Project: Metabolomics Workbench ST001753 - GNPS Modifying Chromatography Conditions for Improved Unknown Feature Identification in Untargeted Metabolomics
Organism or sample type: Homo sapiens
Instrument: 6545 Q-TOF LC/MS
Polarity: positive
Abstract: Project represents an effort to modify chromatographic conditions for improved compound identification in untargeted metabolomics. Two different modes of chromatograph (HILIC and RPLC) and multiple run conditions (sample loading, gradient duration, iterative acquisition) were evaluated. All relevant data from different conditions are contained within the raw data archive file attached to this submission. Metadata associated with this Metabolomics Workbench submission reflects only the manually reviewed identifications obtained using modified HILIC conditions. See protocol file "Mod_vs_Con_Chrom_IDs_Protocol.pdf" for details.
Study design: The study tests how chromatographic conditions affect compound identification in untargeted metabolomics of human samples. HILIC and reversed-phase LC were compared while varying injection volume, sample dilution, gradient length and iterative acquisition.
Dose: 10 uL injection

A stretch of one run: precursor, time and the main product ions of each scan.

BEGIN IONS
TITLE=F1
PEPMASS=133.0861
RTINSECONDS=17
45.035 100
86.097 14
87.036 12
118.079 5
END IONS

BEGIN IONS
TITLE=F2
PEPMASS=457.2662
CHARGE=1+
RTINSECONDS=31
45.045 83
59.061 100
74.099 24
89.056 4
119.085 17
123.077 7
141.056 15
203.174 7
225.075 38
240.232 8
251.162 24
254.169 5
370.172 26
412.226 35
END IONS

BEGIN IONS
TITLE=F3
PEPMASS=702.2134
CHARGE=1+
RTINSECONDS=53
73.047 7
149.045 4
223.064 31
266.999 4
281.052 19
297.083 24
298.084 4
341.019 19
355.071 70
356.071 12
371.102 100
372.103 23
429.090 58
430.090 15
445.121 40
446.121 12
END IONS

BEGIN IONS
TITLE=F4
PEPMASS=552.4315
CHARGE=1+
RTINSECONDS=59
81.072 30
104.105 66
115.053 29
137.131 42
171.102 43
177.106 19
184.071 100
184.113 8
194.113 19
219.100 25
258.107 13
280.234 15
304.987 6
347.288 21
361.301 11
367.346 12
419.352 34
478.234 6
517.429 22
534.468 17
535.401 9
535.458 15
END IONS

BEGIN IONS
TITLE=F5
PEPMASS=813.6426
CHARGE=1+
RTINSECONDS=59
184.074 100
185.077 6
END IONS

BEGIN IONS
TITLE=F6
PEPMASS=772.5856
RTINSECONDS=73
184.073 100
772.590 59
END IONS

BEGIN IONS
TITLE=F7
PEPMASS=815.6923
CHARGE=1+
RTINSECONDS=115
184.073 100
185.075 9
758.567 31
815.695 33
END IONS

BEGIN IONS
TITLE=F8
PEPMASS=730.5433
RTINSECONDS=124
184.073 100
730.540 24
END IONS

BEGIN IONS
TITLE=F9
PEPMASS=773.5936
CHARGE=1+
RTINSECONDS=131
184.073 100
185.077 6
756.551 5
773.590 73
END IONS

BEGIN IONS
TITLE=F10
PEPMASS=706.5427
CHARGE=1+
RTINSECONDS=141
184.073 100
185.076 11
186.075 6
706.543 30
END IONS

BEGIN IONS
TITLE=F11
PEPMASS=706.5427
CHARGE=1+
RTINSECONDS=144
184.073 100
185.078 10
706.538 45
END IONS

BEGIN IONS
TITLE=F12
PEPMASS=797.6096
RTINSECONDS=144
184.073 100
185.075 9
780.548 16
797.606 61
END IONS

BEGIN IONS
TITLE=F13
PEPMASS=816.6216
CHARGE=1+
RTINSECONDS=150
184.074 54
185.077 5
758.569 100
759.571 20
END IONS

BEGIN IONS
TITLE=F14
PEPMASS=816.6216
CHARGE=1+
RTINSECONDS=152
184.072 47
185.073 5
758.568 100
759.575 20
816.621 5
END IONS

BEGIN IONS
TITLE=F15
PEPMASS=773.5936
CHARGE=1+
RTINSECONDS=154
184.073 100
185.075 9
756.556 8
773.590 43
END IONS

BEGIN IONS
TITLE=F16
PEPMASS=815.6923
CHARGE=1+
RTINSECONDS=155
184.072 100
185.075 8
186.076 7
758.568 77
815.693 36
END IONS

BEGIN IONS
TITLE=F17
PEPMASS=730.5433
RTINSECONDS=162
184.073 100
185.076 7
730.543 22
END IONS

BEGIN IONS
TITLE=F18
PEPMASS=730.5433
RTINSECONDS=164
184.073 100
730.536 33
END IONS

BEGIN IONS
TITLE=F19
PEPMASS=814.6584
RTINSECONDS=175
184.073 100
185.077 14
END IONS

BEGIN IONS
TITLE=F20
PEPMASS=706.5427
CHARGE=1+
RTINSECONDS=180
184.074 100
185.076 7
706.537 34
END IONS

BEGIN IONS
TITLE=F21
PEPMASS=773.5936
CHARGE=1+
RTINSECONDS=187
184.073 100
756.558 5
773.595 41
END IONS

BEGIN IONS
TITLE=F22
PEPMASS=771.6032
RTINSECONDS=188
184.073 100
185.076 9
771.606 41
END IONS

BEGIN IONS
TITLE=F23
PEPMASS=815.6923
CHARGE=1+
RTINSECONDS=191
184.073 100
185.076 11
758.568 20
815.692 31
END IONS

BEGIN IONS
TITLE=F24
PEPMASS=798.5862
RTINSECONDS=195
184.073 100
185.076 7
780.552 31
781.557 11
END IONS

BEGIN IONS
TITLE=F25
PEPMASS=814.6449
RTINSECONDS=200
184.073 100
185.077 13
END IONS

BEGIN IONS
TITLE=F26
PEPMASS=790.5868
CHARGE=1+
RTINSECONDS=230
184.073 100
185.076 17
186.078 4
END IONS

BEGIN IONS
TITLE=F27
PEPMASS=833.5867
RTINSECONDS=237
184.073 100
833.587 38
END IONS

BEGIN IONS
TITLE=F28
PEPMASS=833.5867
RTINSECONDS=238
184.073 100
833.586 33
END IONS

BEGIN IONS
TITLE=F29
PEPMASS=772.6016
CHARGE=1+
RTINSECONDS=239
184.073 100
185.076 6
772.601 56
END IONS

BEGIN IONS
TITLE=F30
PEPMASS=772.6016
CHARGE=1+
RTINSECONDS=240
184.073 100
185.075 5
772.602 58
END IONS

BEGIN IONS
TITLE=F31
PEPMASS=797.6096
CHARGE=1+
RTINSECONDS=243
184.073 100
185.076 10
797.606 62
END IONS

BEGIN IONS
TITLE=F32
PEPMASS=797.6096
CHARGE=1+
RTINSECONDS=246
184.073 100
185.076 9
797.599 63
END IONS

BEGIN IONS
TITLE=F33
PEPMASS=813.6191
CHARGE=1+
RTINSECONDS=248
184.073 81
185.076 10
813.619 100
END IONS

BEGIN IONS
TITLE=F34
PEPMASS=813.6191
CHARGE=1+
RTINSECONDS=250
184.073 82
185.077 12
813.618 100
END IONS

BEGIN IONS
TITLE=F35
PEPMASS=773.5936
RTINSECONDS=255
184.073 100
185.076 9
773.591 66
END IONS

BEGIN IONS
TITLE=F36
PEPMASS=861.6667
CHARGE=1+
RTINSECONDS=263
104.107 100
861.669 75
END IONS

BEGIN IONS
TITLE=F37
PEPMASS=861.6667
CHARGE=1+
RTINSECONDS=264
104.107 100
105.110 4
861.668 73
END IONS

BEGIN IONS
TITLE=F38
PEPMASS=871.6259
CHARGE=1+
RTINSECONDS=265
184.073 17
758.569 100
759.571 17
END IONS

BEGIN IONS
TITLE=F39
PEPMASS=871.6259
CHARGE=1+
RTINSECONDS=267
184.074 21
758.569 100
759.572 18
END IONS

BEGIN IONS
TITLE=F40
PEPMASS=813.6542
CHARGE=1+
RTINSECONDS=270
184.073 100
185.075 6
END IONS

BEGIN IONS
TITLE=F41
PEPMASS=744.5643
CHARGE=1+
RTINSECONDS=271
184.073 100
603.535 5
744.560 53
END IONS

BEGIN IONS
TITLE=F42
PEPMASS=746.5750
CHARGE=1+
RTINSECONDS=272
184.073 100
185.076 6
746.573 63
END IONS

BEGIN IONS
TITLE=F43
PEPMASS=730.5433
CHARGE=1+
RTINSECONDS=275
184.073 100
730.538 56
END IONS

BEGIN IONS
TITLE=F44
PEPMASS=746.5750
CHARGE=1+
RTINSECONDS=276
86.095 4
184.073 100
185.075 6
746.571 62
END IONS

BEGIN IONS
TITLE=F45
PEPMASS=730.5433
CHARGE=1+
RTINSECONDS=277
184.073 100
730.537 51
END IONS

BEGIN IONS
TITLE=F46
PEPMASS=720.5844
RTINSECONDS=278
184.073 100
720.582 36
END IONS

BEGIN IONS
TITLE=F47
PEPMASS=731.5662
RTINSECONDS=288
184.073 100
185.077 4
END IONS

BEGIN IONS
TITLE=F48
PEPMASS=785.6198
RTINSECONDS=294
184.073 100
185.076 4
END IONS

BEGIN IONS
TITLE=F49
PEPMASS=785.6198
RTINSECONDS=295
184.073 100
185.075 4
END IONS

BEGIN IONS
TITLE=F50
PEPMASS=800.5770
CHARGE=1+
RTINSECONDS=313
184.073 100
185.076 6
782.567 81
783.571 15
800.580 8
END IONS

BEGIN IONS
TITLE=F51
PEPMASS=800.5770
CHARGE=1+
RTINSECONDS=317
184.073 100
782.568 91
783.575 18
800.581 9
END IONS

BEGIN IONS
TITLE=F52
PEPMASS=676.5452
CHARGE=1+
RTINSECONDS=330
184.073 100
185.076 16
676.545 20
END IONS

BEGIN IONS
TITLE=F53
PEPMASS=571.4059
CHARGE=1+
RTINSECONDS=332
104.107 41
184.073 39
185.075 4
478.324 7
496.339 100
497.342 12
END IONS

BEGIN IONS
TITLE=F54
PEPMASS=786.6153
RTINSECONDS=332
184.073 100
185.076 4
END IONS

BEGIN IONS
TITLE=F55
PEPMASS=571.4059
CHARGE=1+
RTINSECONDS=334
104.107 27
184.073 39
478.326 6
496.339 100
497.341 17
END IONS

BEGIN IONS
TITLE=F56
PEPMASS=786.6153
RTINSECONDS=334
184.073 100
185.076 7
END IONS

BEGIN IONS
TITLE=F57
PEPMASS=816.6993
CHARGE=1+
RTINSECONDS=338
184.073 100
185.076 19
186.080 4
758.569 7
816.699 35
END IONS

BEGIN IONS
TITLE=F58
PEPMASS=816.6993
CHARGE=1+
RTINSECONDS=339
104.106 5
184.073 100
185.076 18
186.079 5
758.565 4
816.702 56
END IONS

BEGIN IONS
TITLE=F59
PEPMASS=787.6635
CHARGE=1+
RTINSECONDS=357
184.073 100
185.077 6
787.665 30
END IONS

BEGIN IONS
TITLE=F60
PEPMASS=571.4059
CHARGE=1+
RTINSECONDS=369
104.106 39
133.085 5
184.072 64
478.330 5
496.339 100
497.337 14
END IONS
